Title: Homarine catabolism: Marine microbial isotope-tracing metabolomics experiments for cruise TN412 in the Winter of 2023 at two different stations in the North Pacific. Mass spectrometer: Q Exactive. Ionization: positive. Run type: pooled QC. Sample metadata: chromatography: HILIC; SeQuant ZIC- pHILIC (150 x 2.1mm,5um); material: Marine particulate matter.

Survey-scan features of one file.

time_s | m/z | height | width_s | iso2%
539 | 97.077 | 1.7e6 | 4 | -
539 | 110.072 | 1.4e6 | 4 | -
539 | 234.918 | 1.4e6 | 5 | -
539 | 124.087 | 1.2e6 | 4 | -
539 | 137.082 | 1.1e6 | 4 | -
539 | 140.082 | 9.6e5 | 4 | -
539 | 122.072 | 9.5e5 | 4 | -
539 | 151.098 | 7.8e5 | 5 | -
539 | 83.061 | 7.6e5 | 19 | -
539 | 274.910 | 7.6e5 | 20 | -
539 | 186.944 | 6.8e5 | 4 | 14
539 | 136.087 | 6.4e5 | 4 | -
539 | 154.098 | 6.3e5 | 5 | -
539 | 190.108 | 6.0e5 | 164 | -
539 | 95.061 | 5.4e5 | 4 | -
539 | 125.082 | 5.4e5 | 4 | -
539 | 149.082 | 5.2e5 | 4 | -
539 | 123.067 | 5.0e5 | 4 | -
539 | 99.067 | 4.7e5 | 5 | -
539 | 146.076 | 4.5e5 | 5 | -
539 | 126.066 | 4.5e5 | 4 | -
539 | 155.093 | 4.4e5 | 4 | -
539 | 179.093 | 4.2e5 | 4 | -
539 | 125.071 | 4.0e5 | 4 | -
539 | 167.093 | 3.9e5 | 6 | -
539 | 226.937 | 3.8e5 | 4 | -
539 | 165.114 | 3.7e5 | 4 | -
539 | 111.092 | 3.7e5 | 5 | -
539 | 292.908 | 3.5e5 | 4 | -
539 | 178.108 | 3.4e5 | 9 | -
539 | 152.082 | 3.2e5 | 4 | -
540 | 174.039 | 3.7e6 | 14 | -
540 | 139.050 | 6.9e5 | 10 | -
540 | 285.145 | 3.3e5 | 16 | -
544 | 148.097 | 5.4e6 | 15 | -
544 | 152.057 | 5.3e6 | 13 | -
544 | 146.118 | 7.0e5 | 14 | -
545 | 236.149 | 1.1e7 | 14 | 1
547 | 118.065 | 1.2e6 | 14 | -
550 | 121.032 | 5.3e6 | 11 | 4
550 | 165.058 | 2.1e6 | 12 | 4
550 | 173.092 | 6.6e5 | 12 | -
551 | 180.102 | 1.2e6 | 12 | -
552 | 160.097 | 3.3e6 | 14 | -
552 | 277.090 | 8.3e5 | 12 | 2
553 | 72.081 | 4.0e5 | 20 | -
557 | 73.077 | 6.9e6 | 4 | -
557 | 98.072 | 4.4e6 | 4 | -
557 | 112.087 | 3.5e6 | 4 | -
557 | 101.071 | 2.8e6 | 4 | -
557 | 97.077 | 1.8e6 | 4 | -
557 | 110.072 | 1.3e6 | 4 | -
557 | 137.082 | 1.2e6 | 4 | -
557 | 102.067 | 1.2e6 | 4 | -
557 | 140.082 | 1.2e6 | 4 | -
557 | 62.982 | 1.1e6 | 16 | -
557 | 124.087 | 1.1e6 | 4 | -
557 | 122.072 | 8.9e5 | 4 | -
557 | 151.098 | 7.2e5 | 4 | -
557 | 85.077 | 7.0e5 | 4 | -
557 | 154.098 | 6.8e5 | 4 | -
557 | 117.066 | 6.2e5 | 4 | -
557 | 136.087 | 6.1e5 | 4 | -
557 | 143.082 | 6.1e5 | 14 | -
557 | 99.067 | 5.6e5 | 4 | -
557 | 87.092 | 5.6e5 | 4 | -
557 | 75.056 | 5.2e5 | 4 | -
557 | 84.056 | 5.1e5 | 4 | -
557 | 155.093 | 5.1e5 | 4 | -
557 | 126.066 | 5.0e5 | 4 | -
557 | 125.082 | 5.0e5 | 4 | -
557 | 123.067 | 4.9e5 | 4 | -
557 | 113.071 | 4.9e5 | 4 | -
557 | 122.007 | 4.7e5 | 4 | -
557 | 179.093 | 4.5e5 | 4 | -
557 | 163.098 | 4.5e5 | 4 | -
557 | 99.056 | 4.4e5 | 4 | -
557 | 168.946 | 4.4e5 | 4 | -
557 | 149.082 | 4.3e5 | 4 | -
557 | 128.082 | 4.2e5 | 4 | -
557 | 152.082 | 4.0e5 | 4 | -
557 | 167.093 | 3.9e5 | 4 | -
557 | 141.077 | 3.9e5 | 4 | -
557 | 194.104 | 3.8e5 | 9 | -
557 | 170.093 | 3.8e5 | 4 | -
557 | 125.071 | 3.8e5 | 4 | -
557 | 86.061 | 3.8e5 | 86 | -
557 | 139.098 | 3.8e5 | 6 | -
557 | 120.973 | 3.7e5 | 4 | -
557 | 138.066 | 3.7e5 | 4 | -
557 | 156.077 | 3.7e5 | 4 | -
557 | 164.092 | 3.5e5 | 24 | -
557 | 89.072 | 3.5e5 | 4 | -
557 | 178.109 | 3.4e5 | 4 | -
557 | 111.092 | 3.4e5 | 4 | -
557 | 100.051 | 3.4e5 | 4 | -
557 | 193.109 | 3.3e5 | 4 | -
557 | 166.098 | 3.3e5 | 4 | -
557 | 113.083 | 3.2e5 | 6 | -
561 | 126.896 | 5.9e5 | 7 | -
561 | 124.898 | 5.6e5 | 7 | -
561 | 73.077 | 6.7e6 | 3 | -
561 | 98.072 | 3.6e6 | 4 | -
561 | 101.071 | 3.1e6 | 3 | -
561 | 112.087 | 2.6e6 | 3 | -
561 | 97.077 | 1.3e6 | 4 | -
561 | 102.067 | 1.2e6 | 3 | -
561 | 83.061 | 9.5e5 | 30 | -
561 | 140.082 | 9.3e5 | 3 | -
561 | 110.072 | 8.0e5 | 4 | -
561 | 137.082 | 8.0e5 | 3 | -
561 | 85.077 | 6.5e5 | 4 | -
561 | 94.046 | 5.9e5 | 4 | -
561 | 122.072 | 5.4e5 | 4 | -
561 | 117.066 | 5.4e5 | 4 | -
561 | 87.092 | 5.2e5 | 4 | -
561 | 154.098 | 5.0e5 | 3 | -
561 | 151.098 | 4.9e5 | 4 | -
561 | 113.071 | 4.9e5 | 4 | -
561 | 84.056 | 4.8e5 | 4 | -
561 | 122.007 | 4.6e5 | 4 | -
561 | 136.087 | 3.9e5 | 3 | -
561 | 99.067 | 3.7e5 | 3 | -
561 | 155.093 | 3.6e5 | 4 | -
561 | 89.072 | 3.5e5 | 4 | -
561 | 126.066 | 3.5e5 | 4 | -
561 | 123.067 | 3.3e5 | 4 | -
561 | 125.082 | 3.3e5 | 4 | -
568 | 114.092 | 4.1e5 | 126 | -
569 | 88.076 | 8.1e5 | 27 | -
570 | 118.065 | 1.2e6 | 18 | -
572 | 106.087 | 6.0e6 | 15 | -
573 | 155.082 | 7.4e6 | 11 | 1
573 | 73.077 | 1.4e6 | 4 | -
573 | 98.072 | 1.2e6 | 4 | -
573 | 112.087 | 8.5e5 | 4 | -
573 | 101.071 | 5.5e5 | 4 | -
573 | 137.082 | 4.3e5 | 4 | -
573 | 140.082 | 4.3e5 | 4 | -
573 | 97.077 | 3.9e5 | 4 | -
573 | 110.072 | 3.6e5 | 4 | -
573 | 102.067 | 3.4e5 | 4 | -
578 | 139.050 | 1.0e6 | 11 | -
582 | 116.071 | 1.0e7 | 12 | 1
582 | 70.066 | 1.1e6 | 12 | -
585 | 98.072 | 9.5e5 | 6 | -
585 | 164.067 | 6.1e5 | 110 | -
585 | 112.087 | 5.9e5 | 4 | -
585 | 139.018 | 4.2e5 | 58 | -
585 | 97.992 | 3.9e5 | 9 | -
585 | 110.072 | 3.5e5 | 5 | -
585 | 73.077 | 7.9e5 | 6 | -
585 | 83.061 | 6.2e5 | 11 | -
585 | 101.071 | 3.7e5 | 6 | -
586 | 74.097 | 9.4e5 | 295 | -
588 | 118.065 | 1.3e6 | 19 | -
588 | 62.061 | 4.6e5 | 88 | -
591 | 198.089 | 1.3e6 | 12 | -
592 | 112.087 | 9.7e5 | 4 | -
592 | 110.072 | 5.3e5 | 4 | -
592 | 137.082 | 4.8e5 | 4 | -
592 | 97.077 | 4.2e5 | 4 | -
592 | 140.082 | 3.8e5 | 4 | -
592 | 122.072 | 3.5e5 | 4 | -
595 | 152.071 | 7.9e5 | 12 | 16
596 | 73.077 | 3.5e6 | 4 | -
596 | 128.954 | 2.5e6 | 20 | -
596 | 123.041 | 2.4e6 | 101 | 14
596 | 98.072 | 2.1e6 | 4 | -
596 | 101.071 | 1.5e6 | 4 | -
596 | 112.087 | 1.4e6 | 4 | -
596 | 102.067 | 7.3e5 | 4 | -
596 | 83.061 | 6.2e5 | 36 | -
596 | 97.077 | 5.9e5 | 4 | -
596 | 140.082 | 5.6e5 | 4 | -
596 | 137.082 | 5.2e5 | 4 | -
596 | 97.992 | 5.0e5 | 7 | -
596 | 139.018 | 4.3e5 | 32 | -
596 | 84.056 | 3.7e5 | 4 | -
596 | 122.007 | 3.5e5 | 10 | 15
596 | 94.046 | 3.4e5 | 43 | -
596 | 117.066 | 3.4e5 | 4 | -
597 | 438.160 | 6.2e5 | 12 | 3
598 | 92.037 | 6.9e5 | 60 | -
599 | 367.094 | 5.1e5 | 43 | -
599 | 416.178 | 3.5e5 | 17 | -
601 | 182.094 | 6.6e5 | 13 | -
602 | 164.092 | 1.3e6 | 15 | -
604 | 112.087 | 4.6e5 | 4 | -
604 | 61.040 | 3.5e5 | 44 | -
607 | 143.082 | 3.6e6 | 11 | -
608 | 132.102 | 9.1e7 | 12 | -
608 | 133.099 | 6.1e5 | 13 | -
608 | 268.015 | 5.5e5 | 444 | -
609 | 250.988 | 8.2e6 | 479 | -
609 | 277.090 | 9.4e5 | 15 | -
609 | 92.037 | 6.4e5 | 19 | -
609 | 166.086 | 6.0e5 | 12 | -
611 | 182.081 | 3.9e5 | 17 | -
612 | 160.097 | 7.1e5 | 13 | -
615 | 212.095 | 1.7e7 | 178 | -
615 | 246.097 | 3.6e6 | 10 | 1
619 | 176.128 | 5.0e5 | 14 | -
623 | 73.077 | 1.1e6 | 4 | -
623 | 98.072 | 9.0e5 | 4 | -
623 | 112.087 | 6.9e5 | 4 | -
623 | 80.948 | 6.6e5 | 32 | -
623 | 101.071 | 4.6e5 | 4 | -
623 | 97.077 | 3.2e5 | 4 | -
624 | 162.113 | 5.0e6 | 17 | -
624 | 179.074 | 8.0e5 | 15 | -
625 | 135.048 | 2.6e7 | 12 | 5
627 | 271.129 | 9.9e5 | 12 | -
627 | 160.133 | 4.1e5 | 11 | -
628 | 145.061 | 3.6e6 | 9 | -
628 | 134.081 | 2.3e6 | 9 | -
629 | 146.118 | 4.8e6 | 12 | -
632 | 129.066 | 2.8e6 | 12 | -
635 | 236.149 | 2.2e7 | 12 | 1
635 | 83.061 | 6.1e5 | 63 | -
646 | 92.037 | 5.8e5 | 35 | -
647 | 277.090 | 3.2e5 | 14 | -
648 | 255.108 | 1.1e6 | 12 | 2
649 | 272.134 | 2.0e6 | 12 | 2
650 | 266.160 | 5.1e5 | 11 | -
651 | 329.134 | 9.4e5 | 12 | -
652 | 156.033 | 4.5e5 | 13 | -
652 | 159.077 | 4.0e5 | 11 | -
653 | 73.077 | 5.8e5 | 5 | -
653 | 112.087 | 3.3e5 | 5 | -
658 | 190.107 | 1.5e6 | 10 | -
659 | 90.056 | 3.8e5 | 9 | -
660 | 73.077 | 4.9e5 | 4 | -
661 | 247.058 | 4.4e6 | 9 | 2
661 | 98.985 | 7.9e5 | 10 | -
664 | 176.128 | 1.5e6 | 11 | -
664 | 169.093 | 1.0e6 | 9 | -
668 | 446.054 | 1.0e6 | 30 | -
668 | 554.058 | 5.8e5 | 23 | -
668 | 393.051 | 3.9e5 | 28 | -
669 | 499.057 | 9.0e5 | 24 | -
669 | 553.059 | 6.8e5 | 23 | -
669 | 605.063 | 3.8e5 | 17 | 88
670 | 713.067 | 7.8e6 | 24 | 80
670 | 711.070 | 6.6e6 | 24 | -
670 | 717.061 | 3.6e6 | 24 | 43
670 | 709.073 | 3.2e6 | 24 | -
670 | 338.050 | 1.3e6 | 29 | -
670 | 340.047 | 1.1e6 | 30 | -
670 | 444.057 | 8.8e5 | 25 | -
670 | 552.061 | 8.5e5 | 20 | -
670 | 707.076 | 7.5e5 | 25 | -
670 | 716.062 | 6.8e5 | 22 | -
670 | 497.060 | 6.5e5 | 27 | -
670 | 501.054 | 6.3e5 | 24 | -
670 | 192.123 | 5.6e5 | 11 | -
670 | 551.062 | 5.0e5 | 22 | -
670 | 721.056 | 5.0e5 | 30 | -
670 | 285.047 | 4.6e5 | 27 | -
670 | 391.053 | 4.1e5 | 28 | -
670 | 555.056 | 4.0e5 | 23 | -
670 | 550.063 | 3.3e5 | 21 | -
670 | 287.044 | 3.2e5 | 24 | -
671 | 177.044 | 7.0e5 | 30 | -
671 | 179.041 | 7.0e5 | 30 | -
671 | 448.051 | 6.8e5 | 30 | -
671 | 336.053 | 6.6e5 | 30 | -
671 | 342.044 | 4.7e5 | 28 | -
672 | 73.077 | 4.9e5 | 4 | -
672 | 94.046 | 3.3e5 | 49 | -
674 | 347.145 | 5.3e5 | 13 | -
675 | 156.984 | 3.4e5 | 56 | -
678 | 176.092 | 1.3e6 | 9 | 5
678 | 181.109 | 7.2e5 | 9 | -
678 | 120.066 | 6.3e5 | 8 | -
678 | 252.144 | 3.5e7 | 11 | 1
678 | 141.007 | 3.2e5 | 15 | 45
680 | 98.072 | 4.9e5 | 10 | -
680 | 125.038 | 4.6e5 | 6 | -
680 | 80.949 | 4.4e5 | 8 | -
680 | 112.087 | 3.7e5 | 3 | -
682 | 190.108 | 7.6e5 | 11 | -
682 | 128.954 | 4.9e5 | 4 | -
683 | 124.041 | 4.5e5 | 8 | -
685 | 62.061 | 4.8e5 | 19 | -
687 | 193.053 | 4.2e6 | 10 | 4
687 | 117.055 | 9.4e5 | 10 | -
688 | 179.074 | 9.8e6 | 9 | 5
688 | 110.072 | 3.8e5 | 7 | -
690 | 245.113 | 1.1e7 | 11 | -
692 | 156.077 | 1.1e6 | 19 | -
692 | 125.038 | 5.1e5 | 21 | -
692 | 110.072 | 4.8e5 | 14 | -
693 | 139.018 | 7.2e5 | 19 | -
693 | 269.106 | 7.2e5 | 11 | 5
693 | 92.037 | 5.5e5 | 51 | -
694 | 83.061 | 5.1e5 | 26 | -
694 | 126.022 | 1.6e6 | 10 | 4
694 | 90.092 | 6.0e5 | 16 | -
694 | 309.041 | 4.1e5 | 195 | -
695 | 90.056 | 2.5e6 | 9 | -
695 | 118.087 | 8.2e5 | 303 | -
696 | 132.077 | 3.4e6 | 9 | -
697 | 124.041 | 4.6e5 | 5 | -
698 | 258.110 | 3.9e7 | 10 | 1
698 | 280.092 | 4.2e6 | 8 | 2
698 | 104.107 | 1.3e6 | 10 | -
698 | 203.053 | 1.1e6 | 23 | -
698 | 234.077 | 1.0e6 | 17 | -
699 | 206.103 | 1.4e6 | 11 | -
703 | 139.018 | 7.3e5 | 8 | -
705 | 303.119 | 7.9e5 | 10 | -
705 | 125.038 | 5.3e5 | 6 | -
706 | 209.048 | 7.8e6 | 9 | 4
710 | 128.954 | 1.6e6 | 53 | -
710 | 62.982 | 3.7e5 | 48 | -
711 | 74.097 | 1.3e6 | 57 | -
712 | 275.071 | 5.3e6 | 11 | 5
713 | 282.119 | 7.7e5 | 11 | -
716 | 147.077 | 6.5e6 | 10 | 1
716 | 130.050 | 4.1e6 | 10 | 1
716 | 84.045 | 1.0e6 | 10 | -
716 | 286.113 | 7.8e5 | 9 | -
716 | 148.074 | 5.9e5 | 10 | 5
716 | 291.069 | 4.9e5 | 9 | -
717 | 367.094 | 1.3e6 | 206 | -
718 | 333.129 | 6.3e6 | 11 | 2
718 | 296.046 | 5.8e5 | 218 | -
719 | 92.037 | 4.9e5 | 31 | -
722 | 338.342 | 5.3e5 | 462 | -
722 | 133.061 | 3.6e5 | 11 | -
733 | 90.056 | 7.2e5 | 10 | -
733 | 365.106 | 4.8e5 | 13 | -
734 | 186.944 | 4.2e5 | 53 | -
734 | 83.061 | 3.8e5 | 16 | -
738 | 148.061 | 1.1e6 | 10 | -
739 | 104.071 | 2.3e6 | 13 | -
739 | 86.061 | 4.0e5 | 12 | -
744 | 106.050 | 4.7e5 | 11 | -
747 | 76.040 | 5.5e5 | 11 | -
747 | 94.046 | 3.4e5 | 62 | -
749 | 216.063 | 3.8e5 | 10 | -
752 | 92.037 | 4.6e5 | 6 | -
752 | 175.072 | 4.5e5 | 9 | -
758 | 246.156 | 4.9e5 | 12 | -
758 | 83.061 | 4.8e5 | 16 | -
758 | 192.024 | 4.8e5 | 10 | -
759 | 130.050 | 3.7e6 | 11 | 2
759 | 84.045 | 2.8e6 | 11 | 3
759 | 153.077 | 1.1e6 | 9 | -
759 | 285.145 | 3.2e5 | 11 | -
760 | 148.060 | 1.7e7 | 9 | 1
760 | 234.077 | 1.3e6 | 20 | 6
760 | 149.058 | 1.1e6 | 9 | 7
760 | 154.074 | 9.3e5 | 10 | -
760 | 102.055 | 7.8e5 | 10 | 3
762 | 176.103 | 5.3e5 | 11 | -
763 | 159.077 | 4.1e5 | 11 | -
766 | 92.037 | 4.7e5 | 35 | -
766 | 341.051 | 3.8e5 | 10 | -
767 | 336.096 | 1.5e6 | 10 | 4
767 | 217.068 | 3.8e5 | 13 | -
768 | 104.071 | 7.9e5 | 129 | -
769 | 184.073 | 3.5e6 | 14 | 1
769 | 162.076 | 4.5e5 | 9 | 10
776 | 134.045 | 6.1e5 | 9 | -
778 | 104.107 | 1.5e6 | 26 | -
784 | 61.040 | 3.2e5 | 150 | -
791 | 94.046 | 3.5e5 | 56 | -
792 | 92.037 | 4.5e5 | 21 | -
821 | 186.944 | 3.8e5 | 129 | -
827 | 62.061 | 5.8e5 | 200 | -
830 | 92.037 | 4.0e5 | 56 | -
832 | 82.014 | 5.2e5 | 220 | -
836 | 94.046 | 3.3e5 | 6 | -
837 | 203.053 | 5.1e5 | 10 | -
853 | 61.040 | 3.4e5 | 34 | -
865 | 100.025 | 4.2e5 | 203 | -
869 | 92.037 | 3.7e5 | 4 | -
873 | 61.040 | 3.6e5 | 17 | -
878 | 92.037 | 3.7e5 | 28 | -
878 | 61.040 | 3.3e5 | 34 | -
884 | 125.038 | 6.3e5 | 188 | -
884 | 124.041 | 5.6e5 | 184 | -
888 | 164.067 | 1.6e6 | 219 | -
888 | 139.018 | 1.4e6 | 183 | -
888 | 141.051 | 8.9e5 | 219 | -
889 | 122.007 | 3.4e5 | 159 | -
893 | 75.056 | 3.3e5 | 49 | -
899 | 244.024 | 8.7e5 | 31 | 17
899 | 218.975 | 6.2e5 | 31 | -
899 | 83.061 | 6.0e5 | 63 | -
899 | 265.004 | 4.3e5 | 43 | -
903 | 363.016 | 1.8e6 | 14 | -
903 | 230.995 | 1.6e6 | 15 | -
903 | 478.010 | 1.5e6 | 13 | 18
903 | 252.977 | 3.7e5 | 21 | -
904 | 133.028 | 1.0e7 | 16 | 5
904 | 248.022 | 5.2e6 | 14 | 9
904 | 593.004 | 1.6e6 | 13 | 24
